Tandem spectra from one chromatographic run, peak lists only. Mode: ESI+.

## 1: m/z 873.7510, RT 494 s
strong (>30%): 815.6995
medium (5-30%): 873.7505 184.0731

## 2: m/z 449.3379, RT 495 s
strong (>30%): 449.3362 59.0642
medium (5-30%): 419.3362 410.3366 350.3434 366.2211
weak (<5%): 419.8200 428.8216 265.1714 432.1629 100.1110 88.1149 407.1998

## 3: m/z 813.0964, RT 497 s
strong (>30%): 794.6854 632.6342 264.2689
medium (5-30%): 614.6243 795.6892 650.6452
weak (<5%): 184.0733 282.2788 616.6355 633.6332 252.2690

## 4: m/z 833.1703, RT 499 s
strong (>30%): 833.1672
weak (<5%): 184.0740 492.3797 649.5119 517.3550 828.6762 670.6666 669.6373 811.6534 185.0752 652.6301 632.6390 815.7217 830.5096

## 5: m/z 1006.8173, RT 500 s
strong (>30%): 989.7779
medium (5-30%): 282.2788 308.2966 309.2976 610.5283 609.5264 283.2834 584.5135 723.5129 583.4949 749.5273
weak (<5%): 280.2630 583.5177 100.1132 907.7456 722.5063 878.7153 310.3106 946.6248 281.2695 924.6685 627.5444

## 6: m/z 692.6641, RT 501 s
strong (>30%): 692.6656
medium (5-30%): 369.3521 59.0636 675.5350 593.5920
weak (<5%): 307.1933 577.5126 674.6395 657.5690 675.5823 100.1146 310.3145 390.3043 263.2368 309.3313 289.1765 690.4500 454.4261 616.6008 601.5142 561.5017 294.2711

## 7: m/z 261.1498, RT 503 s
strong (>30%): 98.9762 140.0042 201.0661 141.0056 159.0355 99.9791
medium (5-30%): 158.9950 160.0394 219.0542 54.9861 178.0610 141.0417 102.0911 99.9900 191.0836 160.0297
weak (<5%): 83.0012 142.0845

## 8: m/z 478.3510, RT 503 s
strong (>30%): 88.1134
medium (5-30%): 88.0768 427.8309
weak (<5%): 418.8300 312.1339 461.3021

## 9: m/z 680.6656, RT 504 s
strong (>30%): 680.6641
medium (5-30%): 59.0633 663.4532 383.3166 463.3784
weak (<5%): 519.4405 604.6058 381.3010 662.6409 491.4091 607.3896 551.3294 495.2668 264.2701 369.3521 581.5993 547.4819 100.1117 435.3512 493.4234 437.3656 663.5643

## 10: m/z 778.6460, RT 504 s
strong (>30%): 743.6204 473.3280
medium (5-30%): 221.0492 100.1131 761.6346 725.6108 461.2890
weak (<5%): 479.3681 718.5124 720.5682 713.5765 637.5535 491.3369 477.3562 369.3507 462.2733 184.0730 505.3840 193.0165 577.5161 573.4914 237.0430

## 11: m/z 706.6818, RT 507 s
strong (>30%): 706.6826
medium (5-30%): 59.0635
weak (<5%): 630.6194 605.6059 370.3538 264.2706 369.3465 648.6263 409.3344 629.5285 184.0759 489.4086 587.5969 517.4313 646.5956

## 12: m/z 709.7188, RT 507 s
strong (>30%): 709.7128 604.6032
medium (5-30%): 88.1132 622.6129 236.2379 586.5907 610.6213 264.2690
weak (<5%): 252.2672

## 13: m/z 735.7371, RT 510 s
strong (>30%): 735.7304 630.6168
medium (5-30%): 648.6309 88.1125 618.6162 636.6297 262.2524
weak (<5%): 612.6078 600.6030 264.2698 59.0620 278.2882 282.2767 184.0706 339.2878 280.2614 250.2526

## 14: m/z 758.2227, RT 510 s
strong (>30%): 758.2192
medium (5-30%): 281.0504 503.1063 429.0883 341.0177 415.0367 355.0692
weak (<5%): 221.0834 147.0642 207.0306 326.9655 295.1029 266.9971 755.7960 741.1939 475.0052 369.1208

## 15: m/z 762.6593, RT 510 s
strong (>30%): 184.0727
medium (5-30%): 645.6340 100.1128 663.4470 507.1100 283.0486 505.1059 185.0737 607.3831 281.0437 663.6450 702.5353 551.3539 284.0496 282.0547 663.5961 278.2801 344.0125 342.0160 760.1385 359.0712 343.0125

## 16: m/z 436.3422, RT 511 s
strong (>30%): 436.3385 391.2836 149.0238
medium (5-30%): 279.1614 419.3182 167.0328 419.1030 391.3068
weak (<5%): 71.0903

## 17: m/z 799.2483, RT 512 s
strong (>30%): 799.2469
medium (5-30%): 670.5962 59.0623
weak (<5%): 184.0712 780.5349 59.0761 185.0707 670.6233

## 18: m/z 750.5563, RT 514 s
strong (>30%): 750.5534 651.6430
medium (5-30%): 633.6370 650.6394 632.6295 88.1129 645.6413 310.3122
weak (<5%): 715.5853 100.1114 519.4351 278.2892 663.6557 303.3096 284.2916 432.3591 748.1479

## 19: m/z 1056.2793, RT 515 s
strong (>30%): 1056.2760
medium (5-30%): 371.1001 355.0691 445.1206 429.0875
weak (<5%): 341.0172 519.1412 281.0515 503.1086 297.0855 266.9999 223.0630 1052.8928

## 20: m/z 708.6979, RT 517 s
strong (>30%): 708.6998
medium (5-30%): 59.0622 663.4636 645.6395 691.4861 387.3513 607.4136
weak (<5%): 409.3194 607.3939 495.2496 439.2132 691.6017 673.6217 593.5694 88.1169 264.2645 673.5904 663.4266 632.6418 551.3172 551.3340 434.3283

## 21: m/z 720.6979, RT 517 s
strong (>30%): 720.6984 579.5352 369.3531
medium (5-30%): 619.6251 703.5677 335.2253 621.6245 184.0755 59.0631 605.5488
weak (<5%): 644.6346 100.1124 317.2043 253.2547 88.1149 161.1358 633.6259 633.6479 703.5414 660.5931 259.2372 317.2193

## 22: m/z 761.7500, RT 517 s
strong (>30%): 644.6340 184.0743 662.6451
medium (5-30%): 761.7481 264.2681 626.6307
weak (<5%): 278.2850 185.0756 744.5650 310.3097 339.2874 337.2773 701.5563 282.2822 744.5301

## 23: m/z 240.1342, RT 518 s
strong (>30%): 240.1343 127.0868
medium (5-30%): 85.0416 195.1157 198.0842 105.0318
weak (<5%): 198.1497 181.1411 198.1263 149.0279 85.0865 84.0785 177.0556 180.9803 223.1495

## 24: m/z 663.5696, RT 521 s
strong (>30%): 663.5651 645.6352
medium (5-30%): 369.3539 645.5612 607.3981 551.3250 262.2541 495.2633
weak (<5%): 263.2569 491.4621 576.4138 446.3806 265.2750 627.6353 277.2174 549.4667 295.2318 439.1951 281.2620 264.2659 219.2119 430.3706

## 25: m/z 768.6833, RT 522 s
strong (>30%): 768.6747
medium (5-30%): 88.1134
weak (<5%): 88.0763 184.0732 627.5433 579.5327 467.3763 89.1160 495.4047 361.2747 669.6480 310.3145 766.2505 369.3570

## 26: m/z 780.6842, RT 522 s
strong (>30%): 780.6826
medium (5-30%): 100.1133
weak (<5%): 102.1290 101.1154 721.4797 369.3534 83.0873 745.6151 778.1910 745.6396 597.4819

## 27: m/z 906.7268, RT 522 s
strong (>30%): 906.7347
medium (5-30%): 871.7376 615.4960 589.4786 747.6118 184.0733 577.5203
weak (<5%): 491.3750 277.2163 853.7182 888.7553

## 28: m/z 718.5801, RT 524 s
strong (>30%): 718.5876 369.3506
medium (5-30%): 495.4424 701.5464 184.0726 397.3112 333.2075 603.5413 716.1945 577.5258 716.2398 701.5837
weak (<5%): 393.3034

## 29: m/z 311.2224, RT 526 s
strong (>30%): 293.2150
medium (5-30%): 294.1752 127.0858 275.1920 212.1355 74.1006 210.1336 100.1139 269.1034 181.1218
weak (<5%): 128.0447 81.0687 252.1845 142.0916

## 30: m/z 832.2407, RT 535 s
strong (>30%): 832.2387 355.0705
medium (5-30%): 281.0516 503.1078 221.0846 429.0889
weak (<5%): 341.0180 415.0379 577.1257 266.9992 815.2131 295.1045 147.0656 207.0316 400.9857 489.0552 326.9670 369.1209

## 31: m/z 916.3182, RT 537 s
strong (>30%): 916.3145
medium (5-30%): 100.1134
weak (<5%): 851.5319 821.4864 851.5015 821.4624 881.5855 863.5411 101.1154 816.6245 83.0858 749.4435 749.4794 913.3787 881.7343 880.7466

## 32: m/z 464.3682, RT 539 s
strong (>30%): 74.0988
medium (5-30%): 447.1150 343.0182 84.0812 447.3458 431.0897
weak (<5%): 342.0164 305.1990 149.0191

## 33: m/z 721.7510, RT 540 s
strong (>30%): 721.7532 622.6516 634.6465
medium (5-30%): 88.1138 370.3538 369.3533 604.6302 580.5382 397.2735 704.5618 59.0626
weak (<5%): 704.6008 282.3174 340.3580 616.6387 335.2224 686.6207 604.6559 266.2839

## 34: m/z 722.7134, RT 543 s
strong (>30%): 722.7117
medium (5-30%): 623.6531 59.0630 425.3620
weak (<5%): 449.3620 575.5029 622.6478 646.6479 605.6416 607.5629 369.3532 463.3768 561.4882 704.6884 423.3469 705.5985 268.3011 521.4567 581.5428 184.0734 465.3919 604.6364

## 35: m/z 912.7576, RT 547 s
strong (>30%): 912.7553
medium (5-30%): 895.7358 615.4977 877.7281 613.4818 599.5009 601.5151
weak (<5%): 575.4984 617.5147 591.4951 577.5157 597.4863 824.6404 894.7217 277.2163 589.4828 621.4772 285.2195 100.1117 639.4960 625.5286 595.4749

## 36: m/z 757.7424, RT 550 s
strong (>30%): 757.7415 100.1132
medium (5-30%): 697.5866
weak (<5%): 83.0869 337.2397 338.2427 55.0569

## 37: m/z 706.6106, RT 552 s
strong (>30%): 369.3494 706.6070 367.3366
medium (5-30%): 671.5787 184.0729 641.6468 629.5363 671.5510
weak (<5%): 259.2404 149.1352 370.3588 147.1156 303.2352 661.5571 689.6698 229.1980 185.0775 247.2422 175.1477 671.6071 293.2131

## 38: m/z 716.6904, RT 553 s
strong (>30%): 716.6913
medium (5-30%): 59.0635
weak (<5%): 165.0903 337.2745 714.4047

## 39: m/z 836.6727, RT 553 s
strong (>30%): 563.4633 537.4515 549.4868 591.5005 819.6929
medium (5-30%): 565.4787 577.5148 551.4977 184.0718 523.4708 597.4752 819.6486 515.4109 625.5199 819.7353 776.6479 521.4542 599.5009 623.4998 597.5096 777.5710 777.6149

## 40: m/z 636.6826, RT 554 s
strong (>30%): 618.6546 268.3010
medium (5-30%): 368.3898 286.3106
weak (<5%): 619.6395 296.3337

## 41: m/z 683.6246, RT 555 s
strong (>30%): 683.6288 370.3564
medium (5-30%): 369.3507 648.5818 368.3423
weak (<5%): 367.3370 385.3454 386.3553 279.2300 638.6673 666.5774 579.5396 243.2119 203.1774 161.1334 147.1194 135.1193 681.4256 162.1325 545.2840 136.1225

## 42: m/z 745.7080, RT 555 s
strong (>30%): 745.7063
medium (5-30%): 88.0768 88.1135 687.5558 184.0746
weak (<5%): 59.0626 467.4071 604.5368 646.6108 645.5884 463.3819 710.5199 663.5309

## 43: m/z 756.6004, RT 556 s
strong (>30%): 756.6027
medium (5-30%): 696.5903 184.0743 337.2450
weak (<5%): 100.1098 641.5841 416.3113 369.3466 739.5582 738.6998 502.4931 343.2251 397.3005 641.5978 551.5093 474.4809 418.3082 397.2809

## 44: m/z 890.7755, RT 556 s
strong (>30%): 890.7744 855.7441
medium (5-30%): 577.5176 599.5027 573.4901 617.5037 873.7438 593.5040 591.4944 576.5117 616.5004 592.5012 837.7351 261.2217
weak (<5%): 603.5299 590.4874 575.5023 601.5154 615.5011 872.7574 602.5238

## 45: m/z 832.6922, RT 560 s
strong (>30%): 521.4553
medium (5-30%): 815.6690 575.5023 88.1133 549.4893 184.0737 601.5208 603.5335 573.4951 100.1137 773.5064
weak (<5%): 547.4746 88.0765 559.4354

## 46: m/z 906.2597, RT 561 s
strong (>30%): 906.2582
medium (5-30%): 429.0898 355.0704
weak (<5%): 341.0157 281.0499 221.0849 415.0329 503.1032 267.0016 207.0334 295.1026 651.1561 147.0660 400.9780 577.1370 894.7554 889.2360 889.2489

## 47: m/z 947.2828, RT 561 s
strong (>30%): 947.2826
weak (<5%): 59.0634 100.1110 887.6323 862.5650 685.5463 601.5191 884.5758

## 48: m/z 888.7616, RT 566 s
strong (>30%): 888.7599 871.7375 615.4973 589.4823
medium (5-30%): 577.5190 575.5033 277.2159 591.5009
weak (<5%): 853.7308 543.4377 573.4861 601.5159 603.5341

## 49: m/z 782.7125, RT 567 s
strong (>30%): 782.7031 184.0737
medium (5-30%): 551.5029 88.1141 723.4921 599.5089
weak (<5%): 747.6168 88.0768 523.4717 579.5444 681.6230 599.4816 476.3340

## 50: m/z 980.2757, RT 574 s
strong (>30%): 980.2772
medium (5-30%): 429.0885 503.1073 355.0699 281.0513
weak (<5%): 341.0178 221.0841 415.0363 963.2531 295.1036 963.7241 207.0316 369.1225 147.0655 266.9994 400.9832

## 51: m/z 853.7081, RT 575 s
strong (>30%): 853.6978
medium (5-30%): 795.6516 818.6544
weak (<5%): 835.7928 508.4444 184.0734 556.4431 771.6187 845.6807 624.5256 576.5244 623.4982 802.6212 602.5261 566.5267 533.4504 507.4366 532.4382 836.6880 264.2654 845.6461 835.7632

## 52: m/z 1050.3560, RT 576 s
strong (>30%): 88.1140 88.0784 1031.8966 936.5566 890.8551
medium (5-30%): 990.5732 985.4625 1006.5646 990.5311 950.8384 937.5848 822.6631 477.2297

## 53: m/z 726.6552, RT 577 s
strong (>30%): 726.6537
medium (5-30%): 453.3920 439.3810 429.3747 667.4853 565.5137 467.4157 425.3641 509.4621 165.0919
weak (<5%): 551.5040 495.4483 585.5363 708.5704 481.4301 579.5352 443.3251 425.3476 611.5411 709.5400 709.6062 691.6449

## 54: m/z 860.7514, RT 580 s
strong (>30%): 860.7439 549.4872
medium (5-30%): 843.7037 551.5027 577.5184
weak (<5%): 100.1132 88.1135 575.5031 587.4684 573.4895 313.2748 825.6978 601.5200 589.4833 88.0772

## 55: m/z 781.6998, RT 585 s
strong (>30%): 781.6932
medium (5-30%): 746.6259 580.5369
weak (<5%): 59.0640 476.3364 184.0721 722.4962 579.5300 598.4786 578.5256 475.3253 223.0481 499.4386 728.6157 476.3182 771.6380 535.4669 771.6596 722.4661 598.5074 222.0458 549.4824

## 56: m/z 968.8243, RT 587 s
strong (>30%): 647.5022 623.5007 951.7409
medium (5-30%): 671.5024 649.5254 621.4865 337.2736 673.5258 645.4907 203.1789 311.2398 899.7151 965.6722

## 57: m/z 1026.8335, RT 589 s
strong (>30%): 1026.8336
medium (5-30%): 429.3740
weak (<5%): 445.3678 100.1113 430.3808 661.4769 446.3781 660.4711 662.4786 659.4593 939.7396 660.4386 823.6732 88.1162 664.4659 326.2135 991.7025

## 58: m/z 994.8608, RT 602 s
strong (>30%): 445.3658 429.3727 430.3793
medium (5-30%): 88.1136 907.7342 116.1438 517.4792 889.7265 446.3732
weak (<5%): 427.3560 307.2990 925.7328 926.7261 533.4849 977.6629 991.6522 417.3659 603.5287 533.4553 979.7799 548.4657 289.2910

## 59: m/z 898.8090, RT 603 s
strong (>30%): 881.7485 601.5109 603.5248 599.4954 602.5212 600.5055 598.4898
medium (5-30%): 576.5051 577.5081 625.5092 863.7373 597.4854 575.4973 624.5048 627.5239 605.5400 604.5367 626.5209 574.4899 339.2872
weak (<5%): 550.4885 261.2203

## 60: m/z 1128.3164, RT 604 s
strong (>30%): 1128.3125
medium (5-30%): 429.0895 355.0671
weak (<5%): 503.1035 281.0506 221.0836 341.0190 295.1026 415.0364 1111.2891 369.1196 577.1250 651.1364 207.0330 147.0638

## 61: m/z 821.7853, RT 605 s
strong (>30%): 548.4739 524.4737 576.5048 523.4709 547.4710 575.5021 522.4591 550.4904
medium (5-30%): 521.4562 604.5368 549.4864 578.5220 804.7145 520.4434 603.5331 577.5184 519.4398
weak (<5%): 263.2374 819.1174 786.7032 264.2404 211.2056

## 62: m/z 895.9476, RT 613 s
strong (>30%): 575.5042 599.5038 577.5229 573.4866 116.1437 878.7355
medium (5-30%): 576.5041 601.5310 597.4951 88.1133 549.4871 578.5181 879.7424 878.8080 837.7380 830.6586 627.5388 601.5079 808.5696 855.7327 579.5183 598.5828

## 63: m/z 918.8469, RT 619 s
strong (>30%): 88.1137 613.8907
medium (5-30%): 88.0768 614.8962 603.5301
weak (<5%): 605.5488 915.9039 612.8853

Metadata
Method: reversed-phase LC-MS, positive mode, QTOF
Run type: pooled QC
Dataset: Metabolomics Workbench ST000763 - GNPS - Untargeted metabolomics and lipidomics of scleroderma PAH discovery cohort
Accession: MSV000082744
